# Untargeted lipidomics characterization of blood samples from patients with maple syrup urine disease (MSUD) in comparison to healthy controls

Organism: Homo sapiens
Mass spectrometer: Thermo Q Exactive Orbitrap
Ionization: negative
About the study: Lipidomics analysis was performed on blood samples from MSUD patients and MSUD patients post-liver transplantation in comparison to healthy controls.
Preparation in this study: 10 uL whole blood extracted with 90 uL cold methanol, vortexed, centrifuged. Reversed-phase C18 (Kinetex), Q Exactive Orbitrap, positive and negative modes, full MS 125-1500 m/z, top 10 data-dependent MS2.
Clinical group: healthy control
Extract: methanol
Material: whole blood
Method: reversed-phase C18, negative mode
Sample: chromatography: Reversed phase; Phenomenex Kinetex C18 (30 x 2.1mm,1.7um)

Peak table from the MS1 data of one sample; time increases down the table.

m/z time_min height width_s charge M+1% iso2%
852.612 3.27 2.9e6 4 - - -
815.629 3.27 2.7e6 4 1 52 -
690.508 3.27 2.5e6 3 1 42 11
1393.856 3.27 8.9e5 4 1 60 -
728.524 3.27 4.2e5 4 - - -
748.528 3.28 4.2e7 4 1 48 -
868.607 3.28 3.2e7 4 1 52 -
698.513 3.28 2.8e6 4 1 40 -
791.541 3.28 1.7e6 8 - - -
1476.099 3.28 1.2e6 4 1 85 -
841.644 3.28 8.6e5 4 - - -
1467.060 3.28 4.7e5 5 1 54 -
792.629 3.28 2.6e5 4 - - -
716.523 3.30 6.6e7 5 1 45 11
844.607 3.30 6.5e7 4 1 51 15
766.539 3.30 4.2e7 4 1 48 14
894.622 3.30 2.0e6 7 1 57 -
867.659 3.30 1.6e6 4 - - -
803.631 3.30 5.6e5 5 - - -
760.528 3.30 5.1e5 4 - - -
806.590 3.30 5.0e5 4 1 44 -
395.389 3.30 4.7e5 8 1 31 -
926.611 3.30 2.8e5 4 - - -
742.539 3.32 3.6e7 5 1 45 -
792.554 3.32 6.1e6 5 1 50 -
597.529 3.32 4.8e6 5 - - -
736.529 3.32 3.8e6 5 1 41 11
533.406 3.32 3.0e6 16 1 39 8
802.597 3.32 2.5e6 3 1 47 -
832.607 3.32 2.4e6 5 1 50 -
762.544 3.32 1.7e6 5 1 50 -
473.385 3.32 7.0e5 16 1 35 -
829.646 3.32 5.4e5 5 - - -
673.505 3.32 5.2e5 4 - - -
878.627 3.32 3.7e5 7 - - -
700.529 3.34 2.5e7 4 1 42 -
774.544 3.34 2.2e7 5 1 50 -
817.644 3.34 9.6e6 5 1 50 14
1395.872 3.34 7.4e6 5 1 75 -
821.611 3.34 4.4e6 4 1 29 -
